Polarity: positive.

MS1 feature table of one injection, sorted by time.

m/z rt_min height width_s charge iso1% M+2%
204.545 0.68 4.6e3 5 - - -
390.071 0.68 1.0e4 4 1 12 -
374.105 0.68 1.0e4 4 1 16 -
250.093 0.68 7.1e3 5 - - -
202.519 0.68 5.7e3 5 - - -
232.013 0.68 4.1e3 4 - - -
290.134 0.69 1.5e4 4 - - -
334.112 0.69 1.3e4 4 1 14 -
316.101 0.69 1.2e4 4 1 16 -
195.538 0.69 5.5e3 3 - - -
202.515 0.69 5.4e3 6 - - -
248.149 0.70 1.6e4 6 - - -
112.977 0.71 4.2e3 11 - - -
218.980 0.73 5.2e3 3 - - -
165.045 0.74 6.5e3 12 - - -
236.070 0.75 1.9e4 11 - - -
203.034 0.75 6.4e3 6 - - -
202.437 0.75 4.2e3 3 - - -
290.945 0.76 5.5e3 8 - - -
236.070 0.79 2.0e4 7 - - -
206.049 0.79 5.5e3 6 - - -
257.975 0.79 5.1e3 7 - - -
118.122 0.80 6.7e3 15 - - -
364.064 0.81 7.5e3 9 - - -
218.151 0.81 8.1e3 22 - - -
113.034 0.82 1.9e4 6 - - -
346.018 0.82 6.7e3 6 - - -
192.006 0.82 5.4e3 6 - - -
171.534 0.82 1.5e4 6 - - -
313.051 0.82 9.5e3 6 1 26 21
203.006 0.83 1.2e4 3 - - -
162.529 0.83 1.1e4 6 - - -
347.035 0.83 5.8e3 7 - - -
181.025 0.83 5.2e3 3 - - -
210.017 0.83 4.9e3 6 - - -
380.992 0.83 4.7e3 4 - - -
196.986 0.83 4.6e3 6 - - -
261.057 0.83 1.2e4 6 - - -
301.074 0.83 4.7e3 11 - - -
227.075 0.84 5.6e3 3 - - -
464.096 0.84 5.2e3 3 - - -
220.023 0.84 5.1e3 9 - - -
283.024 0.85 9.4e3 4 - - -
95.049 0.85 2.9e4 4 1 7 -
204.062 0.85 9.1e3 4 1 18 -
317.994 0.85 7.1e3 3 1 14 -
266.033 0.86 3.0e4 4 - - -
91.054 0.86 2.8e4 4 1 8 -
121.064 0.86 6.4e3 4 - - -
401.100 0.86 5.2e3 3 - - -
118.064 0.86 7.9e3 3 - - -
273.951 0.87 6.8e3 2 - - -
220.026 0.87 6.1e3 2 - - -
349.983 0.87 4.5e3 5 - - -
257.975 0.87 4.6e3 3 - - -
360.023 0.89 7.9e3 4 - - -
344.057 0.90 9.2e3 5 - - -
322.074 0.90 7.3e3 5 - - -
189.520 0.90 6.3e3 6 - - -
180.513 0.90 5.4e3 5 - - -
189.007 0.90 2.8e4 3 1 8 -
272.956 0.90 7.5e3 3 - - -
180.517 0.90 5.9e3 6 - - -
202.039 0.90 4.4e3 3 - - -
173.028 0.91 7.1e3 4 - - -
86.096 0.92 1.2e4 3 1 8 -
132.101 0.92 1.2e4 3 1 9 -
216.056 0.92 9.7e3 3 - - -
216.053 0.92 1.1e4 3 - - -
248.149 0.93 1.4e4 5 1 13 -
236.995 0.95 4.1e3 6 - - -
273.955 0.95 1.0e4 19 - - -
236.073 0.96 2.2e4 2 - - -
118.122 0.96 6.8e3 6 - - -
318.067 0.97 6.7e3 5 - - -
255.942 0.97 6.7e3 23 - - -
176.036 0.97 4.3e3 3 - - -
300.006 0.99 7.5e3 4 - - -
301.142 1.00 8.5e3 3 - - -
319.153 1.00 7.7e3 2 1 13 -
233.043 1.00 6.7e3 4 - - -
432.236 1.00 6.3e3 3 - - -
470.183 1.00 5.1e3 3 - - -
399.112 1.00 4.7e3 3 - - -
347.150 1.00 8.5e3 4 1 21 -
234.062 1.00 7.2e3 4 - - -
200.075 1.00 5.8e3 4 - - -
275.090 1.00 5.3e3 4 - - -
385.126 1.01 6.5e3 6 - - -
268.016 1.01 4.3e3 3 - - -
635.135 1.01 7.9e3 5 1 31 28
198.938 1.02 2.2e4 1 - - -
77.037 1.02 1.7e4 1 - - -
231.907 1.02 1.1e4 47 - - -
350.829 1.02 1.1e4 2 - - -
192.939 1.02 5.1e3 3 - - -
484.116 1.03 3.0e4 4 1 16 10
651.103 1.03 1.5e4 5 - - -
337.043 1.03 1.2e4 4 2 37 -
355.071 1.03 1.1e4 5 - - -
